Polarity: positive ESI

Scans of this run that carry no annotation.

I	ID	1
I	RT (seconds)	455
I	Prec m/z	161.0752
# m/z | Abund
86.012 | 344
86.092 | 874
90.949 | 874
99.003 | 625
106.976 | 593
114.128 | 999
116.973 | 781
118.945 | 781
120.041 | 468
120.049 | 781
123.118 | 874
129.060 | 812
131.006 | 781
133.105 | 406
134.973 | 625
146.074 | 968
148.962 | 656
149.989 | 531
154.964 | 812

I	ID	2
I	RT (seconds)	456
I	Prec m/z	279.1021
# m/z | Abund
100.971 | 90
104.048 | 76
104.948 | 76
106.069 | 78
121.959 | 78
135.944 | 73
136.955 | 130
140.078 | 85
145.036 | 73
147.088 | 76
149.024 | 999
150.022 | 118
150.036 | 73
150.046 | 92
153.955 | 232
154.981 | 132
155.997 | 71
171.032 | 76
171.082 | 85
172.004 | 144
173.054 | 295
176.985 | 239
176.990 | 288
177.987 | 146
178.974 | 78
179.000 | 130
180.003 | 175
180.980 | 187
194.960 | 78
196.000 | 206
200.005 | 180
203.999 | 73
219.060 | 614
219.106 | 76
236.035 | 236
238.072 | 73

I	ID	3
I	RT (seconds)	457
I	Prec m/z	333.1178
# m/z | Abund
105.072 | 170
117.968 | 151
130.081 | 283
135.056 | 146
136.099 | 155
142.069 | 137
154.065 | 618
156.079 | 217
166.064 | 278
168.079 | 561
170.059 | 184
174.040 | 132
180.082 | 179
182.074 | 212
195.044 | 174
196.074 | 335
200.059 | 146
200.083 | 141
214.089 | 184
216.096 | 160
217.096 | 330
217.106 | 203
218.101 | 141
219.177 | 146
223.087 | 137
224.074 | 141
236.070 | 132
237.996 | 141
250.936 | 137
260.094 | 999
269.089 | 146
269.149 | 137
286.143 | 137
288.013 | 132
308.900 | 170
312.916 | 151

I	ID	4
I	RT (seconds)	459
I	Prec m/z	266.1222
# m/z | Abund
84.044 | 359
92.049 | 579
102.967 | 229
104.053 | 214
115.053 | 236
117.072 | 252
118.946 | 236
121.074 | 282
130.065 | 244
141.063 | 206
147.094 | 229
156.075 | 229
167.026 | 259
170.069 | 221
180.083 | 999
182.961 | 244
186.101 | 229
189.093 | 214
195.104 | 275
203.091 | 259
205.094 | 282
207.037 | 206
207.104 | 442
209.015 | 206
210.951 | 214
218.000 | 244
223.083 | 236
224.920 | 366
225.105 | 412
237.205 | 206
238.100 | 214
238.918 | 214
246.052 | 252
246.088 | 221
248.095 | 275
264.157 | 252

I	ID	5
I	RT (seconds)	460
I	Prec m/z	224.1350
# m/z | Abund
77.039 | 124
91.054 | 398
92.061 | 45
93.070 | 408
93.902 | 27
102.048 | 66
103.066 | 37
105.032 | 41
107.082 | 35
108.066 | 27
119.051 | 56
120.059 | 33
121.065 | 256
121.089 | 37
128.164 | 51
135.042 | 32
149.023 | 60
149.984 | 25
150.109 | 80
153.138 | 46
155.025 | 40
163.085 | 41
165.014 | 22
165.055 | 999
165.081 | 55
166.057 | 63
175.007 | 46
175.999 | 38
179.963 | 41
179.975 | 48
179.991 | 78
180.979 | 37
182.986 | 61
207.116 | 38
208.829 | 33
222.110 | 41

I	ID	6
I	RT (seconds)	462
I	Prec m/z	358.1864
# m/z | Abund
91.054 | 176
91.073 | 59
104.050 | 91
121.076 | 258
127.037 | 82
129.067 | 101
130.051 | 51
138.078 | 107
146.058 | 59
150.977 | 53
154.085 | 53
155.090 | 98
158.057 | 69
165.054 | 51
170.079 | 56
171.082 | 53
179.068 | 51
180.083 | 90
182.098 | 133
182.109 | 106
185.090 | 82
198.100 | 53
211.122 | 203
212.108 | 440
212.125 | 203
212.167 | 53
213.111 | 59
220.106 | 88
224.097 | 53
232.120 | 78
233.102 | 53
234.126 | 96
310.108 | 77
339.362 | 53
340.167 | 999
341.172 | 118

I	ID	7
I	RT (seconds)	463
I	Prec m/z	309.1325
# m/z | Abund
87.042 | 302
95.058 | 156
99.079 | 177
103.052 | 203
105.071 | 458
118.066 | 297
120.077 | 343
122.035 | 172
130.048 | 161
130.066 | 958
130.089 | 198
132.044 | 161
132.080 | 161
132.098 | 156
135.012 | 177
143.111 | 182
146.065 | 432
149.065 | 156
158.061 | 931
159.090 | 166
160.075 | 260
163.938 | 161
164.069 | 604
175.087 | 442
176.070 | 364
179.030 | 193
204.082 | 213
205.089 | 245
218.100 | 713
234.095 | 193
248.170 | 161
263.118 | 999
264.115 | 166
264.131 | 193
277.883 | 172
294.108 | 245

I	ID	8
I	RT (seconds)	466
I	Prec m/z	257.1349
# m/z | Abund
84.956 | 173
85.028 | 160
85.036 | 154
86.061 | 148
91.051 | 142
111.966 | 222
113.963 | 148
122.970 | 185
125.962 | 160
128.046 | 222
130.075 | 197
131.081 | 222
131.973 | 191
133.015 | 154
136.074 | 166
146.082 | 204
147.001 | 148
150.996 | 142
158.003 | 154
159.970 | 179
163.009 | 148
174.006 | 160
176.985 | 999
180.162 | 210
183.104 | 148
186.952 | 179
190.956 | 160
193.005 | 197
194.995 | 142
195.091 | 185
198.976 | 173
202.039 | 185
227.143 | 185
232.929 | 142
236.854 | 142
255.000 | 160

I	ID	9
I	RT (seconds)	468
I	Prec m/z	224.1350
# m/z | Abund
77.038 | 42
79.054 | 145
85.029 | 52
90.046 | 65
91.054 | 587
93.069 | 412
93.080 | 107
104.046 | 56
105.053 | 40
107.952 | 49
112.050 | 51
119.051 | 255
121.065 | 356
121.091 | 49
122.066 | 61
139.076 | 45
142.979 | 49
151.972 | 43
152.081 | 65
162.000 | 45
163.034 | 51
163.065 | 54
164.849 | 43
165.055 | 999
165.081 | 47
165.209 | 34
176.155 | 54
177.037 | 89
196.973 | 54
197.125 | 42
199.968 | 42
201.932 | 56
219.880 | 51
220.877 | 36
222.101 | 67
222.149 | 42

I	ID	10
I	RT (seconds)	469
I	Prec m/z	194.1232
# m/z | Abund
77.044 | 51
89.064 | 66
91.052 | 66
103.056 | 56
105.032 | 49
105.074 | 253
107.018 | 47
107.049 | 239
107.061 | 33
107.998 | 25
108.066 | 51
108.088 | 39
109.967 | 76
110.032 | 51
118.045 | 27
120.080 | 472
132.884 | 23
133.065 | 338
134.069 | 132
134.914 | 31
134.990 | 21
135.024 | 43
135.046 | 999
135.078 | 31
135.108 | 33
136.047 | 37
137.047 | 54
138.070 | 37
139.028 | 113
148.012 | 58
148.083 | 45
164.987 | 37
175.127 | 47
176.096 | 45
179.087 | 58
192.177 | 68

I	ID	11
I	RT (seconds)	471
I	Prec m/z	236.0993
# m/z | Abund
89.970 | 281
106.988 | 300
107.972 | 309
111.082 | 272
118.110 | 263
125.003 | 354
129.068 | 336
131.118 | 236
135.985 | 254
137.948 | 300
143.010 | 254
143.929 | 236
150.079 | 291
153.988 | 245
159.098 | 309
161.103 | 281
164.981 | 272
175.012 | 336
175.075 | 363
175.108 | 354
176.983 | 536
177.056 | 300
177.995 | 236
180.084 | 291
181.102 | 254
181.115 | 272
187.975 | 281
193.054 | 272
194.991 | 999
206.955 | 263
207.087 | 245
208.016 | 245
209.006 | 263
228.185 | 254
230.938 | 254
234.185 | 254

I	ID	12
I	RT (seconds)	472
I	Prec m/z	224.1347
# m/z | Abund
79.064 | 75
89.040 | 175
90.046 | 93
91.054 | 744
92.059 | 124
93.070 | 791
93.081 | 149
94.073 | 82
95.052 | 190
105.045 | 72
119.048 | 111
120.052 | 136
121.065 | 142
122.070 | 88
122.084 | 85
125.062 | 80
133.977 | 85
142.963 | 85
149.027 | 57
156.999 | 75
159.970 | 57
163.043 | 126
165.053 | 999
165.071 | 208
166.057 | 216
166.080 | 85
166.094 | 72
169.034 | 49
177.980 | 77
178.076 | 67
178.121 | 67
186.111 | 88
194.140 | 54
198.078 | 77
212.183 | 49
222.119 | 121

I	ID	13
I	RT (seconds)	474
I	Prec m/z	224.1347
# m/z | Abund
70.947 | 61
78.041 | 90
79.055 | 77
81.032 | 99
90.037 | 80
91.053 | 483
91.062 | 150
92.058 | 183
92.066 | 102
93.070 | 999
94.065 | 86
102.047 | 208
103.046 | 90
105.043 | 179
116.074 | 70
118.065 | 70
119.048 | 93
120.958 | 77
121.041 | 90
121.064 | 884
121.972 | 67
129.993 | 77
130.093 | 74
138.035 | 99
149.065 | 93
155.974 | 70
156.073 | 93
159.974 | 115
162.004 | 96
163.077 | 93
165.055 | 893
166.058 | 183
186.105 | 99
201.960 | 106
210.070 | 83
224.139 | 679

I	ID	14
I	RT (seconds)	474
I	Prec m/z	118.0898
# m/z | Abund
74.068 | 38
79.055 | 75
87.017 | 116
88.045 | 146
91.052 | 116
92.998 | 116
99.980 | 75
102.056 | 94
108.033 | 143
118.087 | 999

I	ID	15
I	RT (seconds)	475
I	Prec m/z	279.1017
# m/z | Abund
84.964 | 177
107.049 | 121
118.948 | 114
128.061 | 177
129.068 | 121
134.974 | 173
135.946 | 406
141.958 | 177
149.023 | 728
149.038 | 285
149.053 | 121
153.957 | 396
163.976 | 208
167.024 | 236
172.021 | 121
173.050 | 177
173.060 | 149
176.986 | 999
177.000 | 173
177.984 | 142
179.014 | 156
190.072 | 177
191.001 | 121
194.996 | 475
197.009 | 160
200.003 | 156
201.046 | 239
201.080 | 142
202.021 | 135
202.993 | 277
219.059 | 437
220.041 | 118
220.991 | 135
236.032 | 180
236.059 | 125
244.037 | 153

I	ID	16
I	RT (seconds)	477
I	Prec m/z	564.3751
# m/z | Abund
106.064 | 100
131.078 | 100
167.074 | 100
173.089 | 93
177.103 | 193
220.011 | 129
221.144 | 164
232.105 | 96
237.014 | 109
240.109 | 103
254.885 | 96
265.168 | 100
268.093 | 100
307.035 | 112
307.161 | 96
309.187 | 100
313.230 | 122
369.918 | 103
380.226 | 96
386.397 | 96
412.908 | 93
438.906 | 132
447.481 | 100
472.018 | 138
481.020 | 116
502.150 | 112
503.305 | 215
504.302 | 145
543.783 | 96
544.094 | 96
547.273 | 190
547.333 | 999
548.319 | 154
548.340 | 337
555.310 | 119
556.497 | 112

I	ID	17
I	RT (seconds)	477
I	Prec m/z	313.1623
# m/z | Abund
82.096 | 187
98.061 | 216
105.070 | 237
106.042 | 208
116.067 | 223
120.056 | 316
120.080 | 999
120.108 | 187
120.147 | 244
121.096 | 244
135.042 | 460
140.060 | 194
154.999 | 237
164.981 | 266
175.106 | 244
177.075 | 223
178.076 | 381
184.033 | 201
188.069 | 201
193.102 | 417
196.093 | 201
205.103 | 208
215.116 | 244
219.868 | 251
227.989 | 208
238.100 | 187
245.179 | 216
248.882 | 266
255.100 | 187
258.995 | 216
261.977 | 194
268.938 | 259
294.860 | 194
295.144 | 266
297.138 | 230
301.954 | 288

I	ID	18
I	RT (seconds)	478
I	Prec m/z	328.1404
# m/z | Abund
91.049 | 137
94.067 | 124
97.027 | 133
97.082 | 120
108.047 | 344
110.021 | 145
117.057 | 141
117.085 | 120
119.062 | 186
123.053 | 137
136.076 | 274
140.062 | 133
149.147 | 137
163.974 | 129
168.919 | 124
178.120 | 236
180.074 | 141
185.967 | 166
200.969 | 141
205.101 | 162
205.948 | 158
208.087 | 211
240.074 | 124
240.095 | 120
242.093 | 999
242.964 | 124
243.099 | 245
252.111 | 145
258.919 | 120
267.064 | 137
267.973 | 129
276.953 | 153
288.034 | 129
326.174 | 158
326.198 | 120
326.220 | 120

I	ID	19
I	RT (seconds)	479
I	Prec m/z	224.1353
# m/z | Abund
77.050 | 44
78.046 | 43
79.059 | 43
81.032 | 35
83.048 | 47
91.054 | 436
93.071 | 271
93.079 | 49
94.074 | 38
95.048 | 35
102.048 | 43
119.047 | 96
119.058 | 35
121.064 | 421
122.070 | 49
123.040 | 43
135.001 | 35
135.054 | 63
136.038 | 43
137.950 | 38
139.074 | 64
142.071 | 55
149.023 | 85
160.975 | 43
161.072 | 44
163.040 | 41
163.079 | 41
165.055 | 999
166.057 | 146
166.949 | 46
167.056 | 50
167.965 | 38
185.104 | 53
195.093 | 38
202.921 | 55
206.085 | 63

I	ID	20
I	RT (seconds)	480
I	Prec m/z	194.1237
# m/z | Abund
105.070 | 135
106.074 | 125
107.049 | 999
108.050 | 125
123.039 | 275
129.072 | 121
132.972 | 111
133.064 | 545
133.082 | 179
135.045 | 888
135.095 | 48
136.049 | 265
138.068 | 222
139.069 | 87
154.968 | 145
158.103 | 53
162.132 | 58
166.005 | 34
192.147 | 92
192.215 | 58

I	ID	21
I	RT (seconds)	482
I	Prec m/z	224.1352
# m/z | Abund
81.067 | 57
91.054 | 574
93.070 | 703
94.064 | 53
103.062 | 183
105.051 | 87
108.045 | 71
116.974 | 50
119.050 | 150
120.057 | 93
121.063 | 483
121.079 | 98
122.036 | 50
125.092 | 45
133.002 | 43
136.047 | 45
137.047 | 68
138.960 | 43
140.049 | 52
145.071 | 52
149.022 | 150
150.156 | 48
164.040 | 50
165.054 | 999
165.074 | 151
166.062 | 73
166.090 | 48
170.049 | 59
180.061 | 59
180.075 | 78
180.178 | 59
180.995 | 52
184.967 | 53
186.134 | 43
210.172 | 57
212.968 | 43

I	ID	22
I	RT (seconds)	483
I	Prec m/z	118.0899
# m/z | Abund
95.015 | 999
103.054 | 853
106.942 | 512
113.971 | 633
114.046 | 682

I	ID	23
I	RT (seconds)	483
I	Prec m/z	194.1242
# m/z | Abund
77.036 | 60
79.057 | 99
84.974 | 17
89.039 | 77
90.902 | 60
91.057 | 80
105.068 | 211
106.070 | 60
107.051 | 321
108.050 | 52
108.081 | 32
111.061 | 84
116.973 | 24
118.041 | 58
123.963 | 62
124.998 | 67
128.997 | 28
133.027 | 24
133.068 | 60
133.128 | 43
134.069 | 71
135.043 | 999
135.172 | 50
136.049 | 43
138.078 | 60
141.961 | 34
142.056 | 30
157.048 | 77
162.968 | 60
167.157 | 32
173.954 | 47
179.068 | 58
192.105 | 58
192.141 | 60

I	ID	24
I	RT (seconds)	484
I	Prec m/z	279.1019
# m/z | Abund
85.084 | 56
127.028 | 66
131.066 | 58
133.987 | 58
135.945 | 95
136.949 | 109
136.963 | 82
149.023 | 999
150.024 | 175
150.030 | 165
153.958 | 110
154.080 | 158
158.974 | 80
162.968 | 95
163.983 | 76
165.995 | 58
167.033 | 211
167.062 | 59
171.034 | 95
176.984 | 263
177.003 | 170
178.976 | 71
178.997 | 85
179.008 | 71
180.074 | 58
180.980 | 80
191.018 | 59
194.986 | 97
197.037 | 59
199.030 | 65
201.043 | 121
205.009 | 95
219.055 | 301
219.095 | 100
238.051 | 90
247.148 | 58

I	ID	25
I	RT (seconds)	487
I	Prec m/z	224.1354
# m/z | Abund
77.038 | 108
79.053 | 130
86.064 | 134
86.944 | 66
89.038 | 52
90.046 | 59
91.055 | 624
91.890 | 26
92.058 | 189
92.065 | 153
93.070 | 775
93.097 | 52
95.050 | 144
105.078 | 54
107.047 | 66
111.952 | 68
112.049 | 52
118.038 | 61
119.087 | 78
120.059 | 122
121.065 | 738
122.043 | 68
127.944 | 54
139.040 | 66
165.055 | 999
165.105 | 49
165.174 | 31
166.064 | 80
170.047 | 28
173.972 | 57
176.985 | 35
178.121 | 64
183.096 | 87
200.967 | 71
221.957 | 71
222.185 | 57

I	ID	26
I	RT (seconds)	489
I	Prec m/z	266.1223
# m/z | Abund
84.044 | 743
91.052 | 159
92.050 | 465
95.097 | 193
98.058 | 340
106.062 | 182
109.044 | 176
120.039 | 176
121.052 | 307
122.055 | 159
130.050 | 403
131.060 | 193
135.056 | 278
135.083 | 204
136.058 | 449
136.065 | 420
137.072 | 324
137.087 | 170
138.074 | 244
149.031 | 170
155.989 | 193
165.048 | 170
175.087 | 999
177.036 | 170
183.085 | 170
184.954 | 216
196.026 | 193
203.085 | 568
209.079 | 187
212.954 | 290
219.111 | 329
221.132 | 227
224.924 | 250
226.922 | 170
230.088 | 182
257.984 | 193

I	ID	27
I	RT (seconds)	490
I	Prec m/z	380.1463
# m/z | Abund
92.050 | 123
120.044 | 95
121.050 | 155
129.068 | 89
130.046 | 80
134.075 | 69
135.081 | 51
166.065 | 55
167.072 | 199
168.080 | 143
179.091 | 50
182.082 | 144
183.093 | 111
193.083 | 89
194.073 | 72
194.087 | 133
195.087 | 94
195.101 | 64
196.074 | 228
200.078 | 53
210.090 | 57
210.102 | 151
223.085 | 383
236.085 | 94
238.097 | 890
238.119 | 71
239.083 | 93
239.107 | 65
244.908 | 53
254.113 | 205
254.128 | 140
254.956 | 54
255.074 | 999
256.081 | 141
265.071 | 82
378.181 | 60

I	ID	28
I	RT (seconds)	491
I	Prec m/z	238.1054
# m/z | Abund
91.054 | 323
91.073 | 304
92.049 | 999
93.059 | 323
93.067 | 255
118.926 | 333
120.046 | 255
136.949 | 294
148.986 | 304
152.996 | 450
153.960 | 441
168.086 | 294
176.981 | 911
179.001 | 411
179.064 | 304
180.072 | 274
180.084 | 294
181.085 | 519
182.082 | 255
183.013 | 255
183.092 | 695
185.938 | 284
188.956 | 274
190.037 | 284
192.065 | 607
193.086 | 333
194.995 | 362
203.117 | 284
208.084 | 490
208.091 | 529
210.100 | 842
210.113 | 705
210.138 | 539
211.083 | 294
211.106 | 519
216.026 | 255

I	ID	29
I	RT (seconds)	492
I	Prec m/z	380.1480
# m/z | Abund
121.052 | 561
128.051 | 175
137.060 | 165
139.074 | 175
145.071 | 175
155.056 | 170
167.074 | 273
175.121 | 180
183.096 | 180
185.162 | 160
207.098 | 180
208.022 | 170
210.099 | 427
223.080 | 252
224.074 | 293
226.104 | 160
226.896 | 221
228.058 | 180
238.094 | 633
238.113 | 211
238.249 | 170
250.093 | 160
255.077 | 999
282.007 | 165
286.876 | 160
291.960 | 165
297.133 | 160
301.250 | 258
311.728 | 190
330.132 | 247
333.261 | 185
337.126 | 170
360.127 | 175
361.179 | 160
363.166 | 170
376.103 | 170

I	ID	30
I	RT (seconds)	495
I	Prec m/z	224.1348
# m/z | Abund
77.038 | 130
80.059 | 66
90.978 | 75
91.054 | 588
92.066 | 62
93.069 | 385
94.076 | 71
95.049 | 62
97.935 | 66
103.056 | 99
104.990 | 55
105.031 | 64
118.045 | 64
119.047 | 111
121.064 | 422
121.081 | 69
122.068 | 57
122.077 | 75
123.946 | 55
131.971 | 69
136.049 | 57
139.018 | 49
150.055 | 51
156.137 | 82
164.902 | 60
165.056 | 999
165.068 | 179
166.074 | 53
166.959 | 64
169.080 | 51
177.101 | 64
187.075 | 64
195.095 | 49
205.077 | 49
208.113 | 53
222.117 | 57

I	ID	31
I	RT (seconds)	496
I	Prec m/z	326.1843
# m/z | Abund
107.044 | 182
118.075 | 208
121.074 | 188
129.084 | 208
131.050 | 214
131.062 | 344
135.042 | 292
135.054 | 214
152.066 | 195
159.094 | 214
172.990 | 195
179.079 | 221
179.975 | 234
190.067 | 234
195.058 | 357
204.111 | 221
211.072 | 175
211.189 | 201
212.178 | 208
220.098 | 234
221.095 | 901
222.102 | 324
223.112 | 182
224.959 | 175
226.892 | 182
239.147 | 195
249.089 | 999
249.108 | 272
253.002 | 188
265.084 | 201
267.103 | 415
278.923 | 234
285.928 | 195
290.734 | 247
294.040 | 195
295.028 | 182

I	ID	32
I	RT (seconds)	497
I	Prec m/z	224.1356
# m/z | Abund
79.052 | 160
80.059 | 66
91.056 | 775
92.058 | 119
92.079 | 100
93.070 | 756
94.071 | 94
103.048 | 66
105.032 | 97
106.050 | 97
106.995 | 75
119.051 | 72
119.068 | 66
121.064 | 617
130.068 | 83
133.982 | 64
135.047 | 75
151.037 | 64
156.995 | 66
157.998 | 97
163.048 | 69
163.071 | 69
165.053 | 999
165.085 | 77
172.023 | 80
176.094 | 77
178.119 | 64
179.071 | 80
179.157 | 86
183.152 | 75
184.975 | 127
190.084 | 94
196.095 | 97
200.026 | 77
207.083 | 89
207.109 | 91

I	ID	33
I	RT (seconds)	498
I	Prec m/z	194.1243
# m/z | Abund
79.054 | 151
90.924 | 61
94.065 | 67
106.075 | 96
106.874 | 29
106.992 | 122
107.050 | 393
107.064 | 70
110.074 | 73
116.979 | 61
117.960 | 87
120.083 | 61
123.965 | 61
129.072 | 87
131.950 | 79
133.068 | 79
133.083 | 79
134.058 | 41
135.044 | 999
135.060 | 245
135.129 | 32
136.142 | 32
138.953 | 84
139.098 | 52
147.031 | 93
165.831 | 35
169.054 | 70
176.074 | 67
177.138 | 29
183.083 | 64
192.119 | 70
192.135 | 117

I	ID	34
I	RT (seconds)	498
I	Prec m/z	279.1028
# m/z | Abund
77.039 | 80
95.005 | 113
106.067 | 101
107.974 | 92
128.064 | 110
133.025 | 98
136.946 | 181
145.974 | 113
147.038 | 86
148.990 | 214
149.024 | 999
149.982 | 83
151.960 | 89
153.954 | 235
154.966 | 83
161.043 | 92
161.074 | 110
163.978 | 95
167.036 | 86
170.069 | 89
173.048 | 238
173.079 | 131
176.985 | 773
177.990 | 279
183.031 | 128
185.978 | 83
194.995 | 86
196.002 | 146
201.048 | 256
201.978 | 86
203.028 | 89
209.095 | 98
220.057 | 98
228.916 | 104
236.037 | 89
255.883 | 89

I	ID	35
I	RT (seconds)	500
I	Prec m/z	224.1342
# m/z | Abund
78.046 | 85
79.052 | 145
81.032 | 202
88.039 | 65
89.038 | 127
91.053 | 735
92.060 | 55
93.069 | 498
93.088 | 75
94.074 | 219
101.038 | 75
102.045 | 60
103.051 | 85
107.047 | 67
118.066 | 57
120.061 | 65
121.065 | 984
122.036 | 67
122.067 | 60
122.075 | 77
125.005 | 140
141.961 | 67
145.084 | 60
149.024 | 137
155.976 | 72
163.036 | 70
163.073 | 110
165.055 | 999
165.079 | 75
166.056 | 107
167.987 | 82
178.129 | 65
181.042 | 80
193.998 | 57
203.943 | 70
209.068 | 55

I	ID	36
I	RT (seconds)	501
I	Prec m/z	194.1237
# m/z | Abund
89.040 | 119
91.054 | 143
94.037 | 162
94.065 | 138
105.073 | 547
107.050 | 561
108.052 | 119
110.074 | 114
112.984 | 171
123.963 | 124
134.078 | 90
135.048 | 999
135.140 | 95
136.049 | 342
138.067 | 200
139.069 | 114
140.960 | 90
151.075 | 143
164.082 | 157
170.992 | 157
176.070 | 114
183.009 | 162

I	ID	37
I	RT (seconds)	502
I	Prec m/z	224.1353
# m/z | Abund
77.035 | 64
91.055 | 901
92.066 | 113
93.069 | 999
95.053 | 198
99.046 | 100
103.054 | 289
104.056 | 85
105.046 | 158
107.952 | 67
112.037 | 70
119.051 | 265
120.051 | 91
121.064 | 362
122.072 | 222
126.926 | 61
135.046 | 88
140.069 | 79
141.069 | 88
146.977 | 61
149.991 | 73
150.023 | 104
163.040 | 70
163.128 | 97
165.057 | 999
166.055 | 146
167.032 | 79
167.105 | 70
171.020 | 82
178.121 | 70
182.049 | 88
183.979 | 79
195.086 | 58
196.985 | 82
199.988 | 88
209.965 | 100

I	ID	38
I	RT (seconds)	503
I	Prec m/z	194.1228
# m/z | Abund
91.057 | 54
105.069 | 127
107.047 | 287
120.160 | 57
123.994 | 36
125.084 | 32
133.065 | 365
134.071 | 59
134.949 | 18
135.045 | 999
135.079 | 22
136.050 | 127
137.182 | 20
138.083 | 24
139.007 | 50
141.031 | 61
149.048 | 46
162.975 | 30
165.069 | 48
167.002 | 46
169.947 | 42
176.074 | 52
180.020 | 48
192.079 | 63

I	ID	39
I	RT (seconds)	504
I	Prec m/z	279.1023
# m/z | Abund
87.988 | 81
132.991 | 142
132.999 | 142
134.965 | 85
148.989 | 215
149.024 | 999
150.027 | 93
152.064 | 78
153.072 | 81
153.956 | 244
154.963 | 327
158.954 | 117
159.972 | 149
165.989 | 88
166.989 | 81
167.037 | 159
173.050 | 78
174.063 | 129
176.985 | 444
177.979 | 144
177.993 | 137
178.998 | 122
179.008 | 139
183.032 | 95
188.933 | 95
194.998 | 151
200.001 | 132
201.048 | 154
203.126 | 78
219.061 | 310
220.066 | 212
221.014 | 95
221.034 | 83
236.038 | 100
255.939 | 78
265.076 | 81

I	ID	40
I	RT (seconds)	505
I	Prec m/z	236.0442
# m/z | Abund
116.080 | 310
117.069 | 242
120.020 | 250
120.082 | 333
122.063 | 197
125.003 | 772
131.073 | 386
131.970 | 189
135.969 | 295
138.070 | 272
149.025 | 212
152.993 | 242
153.960 | 492
155.067 | 235
159.042 | 242
161.124 | 212
167.038 | 250
175.021 | 212
175.074 | 280
176.985 | 999
177.073 | 220
178.076 | 189
184.929 | 189
185.017 | 212
191.066 | 235
193.026 | 340
193.046 | 220
196.007 | 227
196.927 | 250
208.922 | 189
211.951 | 212
219.122 | 235
220.104 | 197
221.084 | 204
229.939 | 204
234.150 | 197
